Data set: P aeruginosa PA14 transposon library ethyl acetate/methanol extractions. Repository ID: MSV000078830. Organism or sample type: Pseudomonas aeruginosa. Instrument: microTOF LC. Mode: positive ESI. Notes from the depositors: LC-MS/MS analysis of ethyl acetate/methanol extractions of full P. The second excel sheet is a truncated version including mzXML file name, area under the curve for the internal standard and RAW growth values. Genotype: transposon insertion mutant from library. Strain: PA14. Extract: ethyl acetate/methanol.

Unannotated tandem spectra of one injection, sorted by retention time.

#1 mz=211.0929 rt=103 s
86.101:12 110.069:11 120.979:8 123.042:10 143.070:13 154.070:12 155.156:16 168.065:100 183.092:61 195.027:10 196.065:43 197.067:17

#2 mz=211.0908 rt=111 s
70.071:7 102.972:7 114.084:9 119.066:8 154.070:6 167.981:6 168.068:100 169.070:28 179.057:8 182.088:7 183.092:71 184.088:9 185.072:6 194.112:7 196.063:72 197.066:21 197.232:8

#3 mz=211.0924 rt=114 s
70.076:9 84.044:6 114.098:8 120.042:9 123.092:8 126.023:8 127.998:5 138.128:7 154.070:7 168.069:100 169.065:6 178.056:6 179.052:8 181.122:9 183.092:36 184.099:6 189.100:6 192.066:6 196.066:30 197.069:13

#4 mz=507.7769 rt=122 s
155.095:23 159.087:12 167.116:12 181.096:27 183.143:13 191.086:16 195.107:14 205.106:12 207.149:14 213.115:18 217.118:100 235.121:25 246.127:26 261.047:13 266.125:28 295.141:14 300.145:19 301.151:14 314.174:52 315.170:22 328.688:17 337.184:15 345.163:42 346.151:19 363.182:31 473.215:14 474.208:26 491.243:14

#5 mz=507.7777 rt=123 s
70.066:8 110.072:19 155.095:6 191.082:15 207.097:7 208.109:13 209.092:7 213.117:12 217.118:100 218.119:12 235.119:13 237.113:11 246.122:7 249.098:7 266.125:25 272.140:7 314.171:40 315.169:6 328.697:10 339.212:6 342.181:6 345.163:28 346.152:18 363.180:22 446.208:8 473.222:10 474.207:22 491.233:8

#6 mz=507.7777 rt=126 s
70.063:17 110.071:24 155.094:16 191.083:11 195.120:10 199.106:10 208.109:15 209.093:11 217.121:100 218.124:13 235.115:19 237.113:21 238.130:9 249.099:15 266.124:52 272.142:20 286.150:9 300.143:10 314.170:58 328.688:12 345.165:16 346.154:20 347.149:10 363.180:32 446.217:13 473.222:21 474.215:31 491.241:21

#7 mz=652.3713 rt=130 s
159.086:8 181.101:8 184.154:7 191.077:12 195.107:7 199.107:12 208.102:22 213.122:10 217.114:39 252.073:9 265.151:9 276.172:19 284.185:7 296.160:16 303.123:7 314.172:100 315.175:10 316.178:7 321.192:9 322.196:7 339.196:47 384.133:7 391.232:15 404.907:8 415.896:7 456.147:8 564.402:9 634.344:20

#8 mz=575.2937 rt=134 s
120.083:30 126.051:22 171.074:10 196.115:10 198.119:13 211.143:13 213.122:10 216.094:15 217.136:87 226.117:47 234.114:10 244.139:16 245.129:59 246.132:9 251.138:9 266.149:15 324.219:9 326.161:9 331.160:45 332.163:12 335.128:10 358.104:9 416.130:10 428.214:100 429.219:22 447.252:11 519.103:10 575.300:37

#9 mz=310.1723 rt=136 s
70.068:63 84.082:45 104.053:37 116.073:8 120.081:36 129.104:38 130.088:30 131.044:8 132.080:12 147.111:65 169.096:10 176.027:10 181.101:10 182.135:11 187.089:10 195.134:8 209.124:38 217.135:67 218.137:23 226.154:12 227.129:14 241.103:11 244.052:8 244.166:100 245.161:33 246.167:18 261.109:9 300.164:32

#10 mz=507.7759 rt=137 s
70.066:18 125.058:11 191.079:12 199.104:21 200.116:10 203.112:11 209.101:17 213.122:30 217.119:100 218.113:13 229.160:18 231.124:10 244.168:16 260.800:12 263.128:12 266.120:23 267.132:11 272.142:19 314.171:34 321.162:13 345.165:15 346.147:14 350.152:11 363.178:29 457.196:10 474.223:13 476.233:13 491.224:13

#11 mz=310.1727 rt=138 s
70.066:24 84.080:24 85.087:6 95.052:7 98.058:6 104.052:21 105.072:6 120.083:49 121.091:5 129.103:16 130.082:13 138.068:6 144.086:5 147.111:48 153.094:10 155.116:6 158.886:6 181.127:6 201.136:6 209.126:19 217.135:52 218.124:5 226.152:12 227.127:10 228.115:6 244.167:100 245.167:17 300.168:7

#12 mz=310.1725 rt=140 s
70.065:11 84.082:39 93.068:7 104.056:16 110.103:7 120.085:40 121.085:7 122.083:6 124.084:5 129.106:28 130.088:12 131.083:6 147.113:56 148.069:5 172.110:7 175.091:6 205.088:5 209.132:8 217.133:47 226.154:24 227.140:13 231.822:5 244.165:100 245.159:9 255.169:6 300.167:29 301.173:17 303.312:5

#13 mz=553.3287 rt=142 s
70.066:24 72.086:8 126.063:10 147.073:12 153.059:8 169.143:10 183.147:22 184.112:38 211.141:61 212.104:29 227.177:9 229.154:100 230.115:42 243.127:8 244.127:57 245.109:12 308.141:10 309.141:23 314.163:8 325.186:28 331.144:9 343.199:20 355.227:9 358.660:8 377.218:10 440.249:22 536.322:9 553.331:24

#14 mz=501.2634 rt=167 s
70.067:30 120.084:17 126.051:9 133.064:9 136.076:18 155.085:44 183.151:43 184.154:12 213.086:32 217.132:18 230.114:100 233.125:27 240.175:12 245.137:14 246.145:10 252.053:8 252.138:22 261.124:16 273.129:9 301.189:18 318.145:11 329.181:17 337.222:35 338.223:17 363.189:8 371.206:10 408.190:9 477.250:8

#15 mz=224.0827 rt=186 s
101.953:4 102.036:11 107.080:6 120.049:5 147.078:5 152.051:7 153.043:4 155.029:5 157.067:6 166.125:4 170.069:13 178.033:5 179.058:100 180.064:37 196.088:5 197.074:7 207.057:36 208.057:17

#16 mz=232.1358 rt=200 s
92.062:7 98.988:6 103.049:8 116.046:10 130.061:12 131.044:7 144.042:10 158.066:16 159.069:75 160.069:40 161.078:7 162.057:39 172.076:43 173.081:15 175.062:22 176.070:9 177.070:8 184.084:8 186.091:34 187.088:5 188.110:5 188.977:10 204.012:6 215.130:6 232.136:100

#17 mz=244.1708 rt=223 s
68.011:6 98.058:8 120.041:7 130.064:6 144.048:4 145.044:6 147.062:8 158.067:6 159.066:46 160.072:5 162.050:5 172.080:22 173.080:9 181.010:9 184.074:27 185.085:5 187.060:6 188.079:4 199.093:7 227.100:6 242.152:13 244.168:100

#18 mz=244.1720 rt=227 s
84.958:3 104.068:2 105.036:2 147.070:2 154.062:2 158.067:2 159.067:43 160.074:4 162.055:2 169.087:2 170.050:3 172.077:20 173.081:12 174.063:2 175.062:5 176.062:2 178.898:2 184.073:17 185.079:7 185.974:2 186.089:2 187.092:3 199.071:2 224.122:2 228.100:2 230.929:2 242.152:15 244.170:100

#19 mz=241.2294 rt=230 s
94.072:5 117.064:6 120.050:4 121.063:5 130.032:4 158.061:9 159.068:57 160.074:8 167.079:4 168.082:31 172.078:30 184.075:100 185.082:60 186.094:17 198.088:8 200.097:7

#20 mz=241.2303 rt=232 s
143.078:4 145.047:10 146.059:6 158.059:5 159.068:100 160.073:10 168.086:6 172.074:28 173.090:5 184.077:16 185.084:11 186.090:4 194.915:5 195.080:5 199.125:4 234.264:5

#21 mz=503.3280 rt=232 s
187.054:7 242.153:5 244.167:45 245.173:20 246.167:10 255.118:6 258.140:5 260.163:100 261.167:6 265.161:4 276.077:7 276.161:5 362.277:4

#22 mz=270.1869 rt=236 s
95.083:7 98.975:8 118.066:6 132.053:7 136.951:6 146.059:9 154.070:7 157.083:7 158.059:6 159.068:26 160.082:12 172.074:26 174.038:7 179.060:6 184.075:17 185.084:29 186.053:5 198.095:9 200.955:10 226.064:7 230.174:9 270.188:100

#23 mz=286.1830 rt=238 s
118.066:11 130.068:11 132.046:10 145.052:18 156.078:12 157.083:22 159.066:22 160.077:34 162.051:32 163.058:11 170.067:11 171.063:18 174.063:12 175.061:20 176.070:12 183.065:35 184.076:100 186.055:33 197.080:12 198.091:74 199.094:11 200.076:13 212.105:13 226.131:12 240.139:17 244.968:16 254.126:11 272.972:12

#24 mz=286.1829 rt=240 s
130.076:3 145.037:4 146.058:8 156.078:7 158.064:13 159.069:23 160.072:8 162.059:10 172.080:6 174.053:5 175.061:9 176.073:5 183.067:12 184.074:31 185.083:18 186.057:6 188.067:5 196.067:4 198.092:31 199.094:4 200.090:5 201.105:4 212.105:14 254.162:4 257.036:4 268.176:6 270.185:6 286.179:100

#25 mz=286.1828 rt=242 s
104.048:8 128.048:7 146.064:8 156.078:15 158.060:17 159.068:22 160.077:12 162.056:28 170.062:10 171.063:9 172.071:15 173.079:9 174.063:19 175.057:11 183.069:45 184.074:46 185.082:18 186.056:30 188.073:12 198.094:100 199.093:15 202.086:10 212.114:21 224.113:10 226.117:15 268.177:8 270.188:16 286.181:100

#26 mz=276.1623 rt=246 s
130.064:15 132.053:11 146.054:9 147.071:13 148.069:7 159.068:43 160.069:17 161.046:7 162.062:17 163.054:6 168.078:6 172.077:36 173.086:7 175.063:100 176.066:18 177.070:8 178.056:11 186.095:6 188.070:30 189.078:8 200.114:7 202.090:10 204.058:7 216.001:6 230.119:12 231.123:7 274.183:92 276.163:64

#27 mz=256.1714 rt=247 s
132.039:16 133.029:17 146.067:11 147.068:22 158.059:26 159.067:32 161.054:14 168.086:14 172.068:16 175.063:90 176.079:13 178.915:11 181.998:16 184.076:42 185.081:65 186.059:100 187.072:13 188.073:30 190.074:12 198.101:16 199.098:12 200.099:13 202.087:31 222.009:13 253.725:17 256.169:25

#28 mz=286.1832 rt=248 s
130.065:4 146.056:4 147.062:7 158.058:24 159.067:47 160.079:9 162.055:16 163.058:8 168.080:4 171.068:4 172.076:25 175.062:22 176.067:6 183.066:21 184.077:31 185.082:31 186.084:7 188.071:9 196.083:4 198.092:54 199.097:19 200.077:9 212.108:12 226.126:11 240.138:4 269.172:4 284.198:8 286.180:100

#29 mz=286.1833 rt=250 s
144.053:7 145.052:5 146.064:5 158.063:14 159.068:56 160.072:7 162.055:14 171.068:5 172.075:38 173.080:5 174.055:7 175.061:12 176.072:5 183.068:25 184.076:64 185.078:13 186.065:4 188.074:12 196.080:6 198.092:67 199.098:11 200.070:10 202.086:4 210.092:7 212.107:11 226.118:10 240.133:9 286.180:100

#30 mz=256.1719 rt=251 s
130.061:8 146.062:28 147.069:31 156.078:8 159.067:13 162.042:8 172.076:9 173.080:7 174.058:8 175.058:45 176.070:7 181.130:9 183.065:8 184.077:32 186.057:100 188.073:25 196.069:8 199.917:11 200.068:15 200.946:12 202.086:8 224.103:7

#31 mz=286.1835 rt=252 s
132.045:6 145.051:6 146.059:10 158.061:22 159.067:59 160.079:6 162.056:20 163.061:7 170.065:4 172.074:28 173.083:10 174.057:8 175.064:13 176.068:9 183.069:23 184.077:67 185.080:19 186.082:20 188.068:6 197.080:6 198.092:63 199.100:10 202.087:6 212.104:8 226.125:7 240.141:6 270.184:4 286.181:100

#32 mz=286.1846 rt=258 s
146.059:6 156.080:4 158.060:15 159.068:44 160.074:7 162.055:14 170.064:4 171.070:3 172.075:19 173.084:4 174.058:5 175.062:7 176.069:6 183.069:18 184.075:57 185.082:17 186.081:10 188.071:5 196.074:4 197.080:3 198.092:76 199.096:10 202.088:3 212.107:10 226.123:9 240.138:8 268.174:3 286.182:100

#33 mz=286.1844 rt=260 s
144.046:3 146.059:8 156.080:6 158.060:24 159.069:56 160.075:9 162.055:20 171.068:5 172.075:21 173.081:4 174.055:9 175.064:12 176.069:6 183.068:18 184.075:50 185.083:14 186.082:14 188.070:6 198.091:71 199.096:12 200.100:3 202.085:5 212.106:8 214.119:3 226.125:6 240.138:8 268.168:4 286.182:100

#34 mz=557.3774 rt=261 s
162.051:11 185.098:9 217.135:9 222.085:7 226.114:10 244.125:10 258.192:11 261.088:8 270.185:90 271.192:36 272.200:55 273.204:9 274.174:12 283.143:7 284.203:8 286.180:100 287.185:32 288.194:56 289.203:7 299.218:8 318.119:7 372.122:6 436.115:8 437.189:7 438.181:9 521.196:12

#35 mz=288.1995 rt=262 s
130.068:1 146.060:2 147.066:1 158.059:5 159.069:31 160.071:4 162.055:8 172.077:7 173.080:2 174.055:3 175.064:6 176.068:3 183.066:4 184.075:11 185.080:3 186.091:9 187.094:2 188.071:2 198.092:10 199.094:4 200.108:2 202.089:1 212.107:2 214.124:2 240.139:1 270.185:1 286.180:18 288.197:100

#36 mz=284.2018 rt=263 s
130.064:12 146.057:15 147.063:5 156.084:5 158.062:15 159.067:49 160.076:7 162.058:17 171.069:8 172.077:32 174.058:14 175.064:20 176.068:5 183.068:21 184.075:83 185.085:17 186.059:17 188.071:10 198.092:100 199.101:15 200.076:5 202.082:6 212.109:15 226.124:22 240.142:5 254.156:6 268.170:10 284.203:34

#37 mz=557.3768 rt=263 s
160.069:6 173.081:5 264.965:8 268.264:9 270.188:100 271.187:21 272.199:53 273.205:14 284.204:12 286.185:33 288.195:57 289.195:10 298.216:12 304.834:6 326.208:8 344.995:12 378.358:7 384.358:6 437.188:6 526.946:11

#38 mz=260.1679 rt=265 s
119.069:1 120.049:1 130.067:2 146.061:5 147.070:8 148.079:1 159.071:2 175.063:46 176.067:11 177.074:2 186.055:12 187.971:1 188.072:10 189.079:5 190.083:1 198.919:1 199.098:1 199.918:1 200.080:1 200.928:1 202.086:2 206.084:1 213.078:1 231.027:1 240.144:1 258.153:8 260.168:100

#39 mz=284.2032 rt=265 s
130.069:9 146.058:20 156.078:11 158.060:40 159.068:100 160.078:31 162.053:16 170.064:8 172.077:43 173.082:12 174.052:7 175.058:10 176.071:10 183.069:25 184.076:54 185.081:22 186.071:9 188.071:10 196.081:10 197.083:13 198.091:94 199.097:18 201.079:6 212.109:20 226.123:21 240.139:20 268.166:7 284.200:58

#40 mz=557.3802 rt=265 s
125.073:3 159.073:6 160.061:3 161.079:3 186.097:4 198.092:3 226.256:5 263.132:3 270.187:100 271.189:15 272.202:66 273.205:7 274.238:3 284.195:11 286.181:20 287.180:10 288.195:80 289.202:6 298.200:3 400.852:3 482.955:3

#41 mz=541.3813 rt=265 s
185.083:3 269.261:4 270.186:100 271.190:18 272.201:62 273.203:5 274.213:2 289.204:2

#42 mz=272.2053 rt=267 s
158.061:1 159.069:34 160.072:4 168.081:3 172.077:19 173.081:4 184.077:20 185.083:9 186.090:4 198.091:1 270.187:26 272.203:100

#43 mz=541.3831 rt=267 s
175.116:2 269.262:3 270.185:54 271.190:13 272.201:100 273.202:10

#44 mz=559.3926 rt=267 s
159.065:3 270.185:26 271.189:11 272.202:100 273.202:12 274.192:2 286.176:10 286.921:2 288.196:72 289.200:6 290.204:3

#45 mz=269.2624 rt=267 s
158.057:4 159.068:72 160.073:6 168.080:8 169.080:3 172.075:31 173.083:9 184.076:100 185.083:49 186.090:17 198.090:7 199.096:3

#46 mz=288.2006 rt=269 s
130.067:1 144.046:1 158.061:4 159.069:44 160.072:4 162.056:10 172.077:11 173.082:2 175.064:4 176.070:2 184.075:1 186.092:10 187.094:1 188.073:1 198.093:2 200.107:2 214.125:1 270.185:2 286.183:2 288.198:100

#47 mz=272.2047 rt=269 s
147.066:1 158.061:1 159.068:25 160.072:4 168.082:2 172.076:15 173.081:4 175.062:1 184.076:20 185.083:11 186.089:4 187.094:1 188.071:1 198.094:2 270.186:33 272.202:100

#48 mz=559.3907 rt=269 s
156.078:3 159.065:11 162.051:5 185.055:4 240.856:4 263.142:5 270.191:56 271.192:16 272.199:64 273.204:19 286.180:4 287.184:5 288.198:100 289.200:10 290.212:4 294.211:3 298.226:5 304.222:5 315.374:6 327.141:4 337.962:8 341.157:6 342.206:5 354.099:4 411.268:4 431.747:6 465.411:7 523.936:5

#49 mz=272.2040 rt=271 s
130.064:2 145.052:1 158.061:2 159.069:37 160.073:4 168.082:3 172.076:18 173.083:4 175.064:4 183.070:1 184.076:29 185.083:16 186.087:4 188.070:2 198.094:1 270.186:32 272.202:100

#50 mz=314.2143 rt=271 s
95.077:7 130.061:13 158.059:19 159.070:58 160.072:20 161.986:7 162.054:30 167.079:7 172.076:32 173.081:7 175.063:16 176.068:12 183.069:11 184.076:41 185.084:15 186.079:15 188.070:12 196.076:17 198.092:27 212.101:12 216.099:8 219.112:9 231.201:9 240.142:12 286.166:7 296.206:25 298.216:7 314.211:100

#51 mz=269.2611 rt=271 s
158.062:3 159.069:36 168.080:10 172.078:32 173.083:5 183.066:4 184.076:100 185.082:49 186.088:19 198.090:10 199.098:6 214.122:3
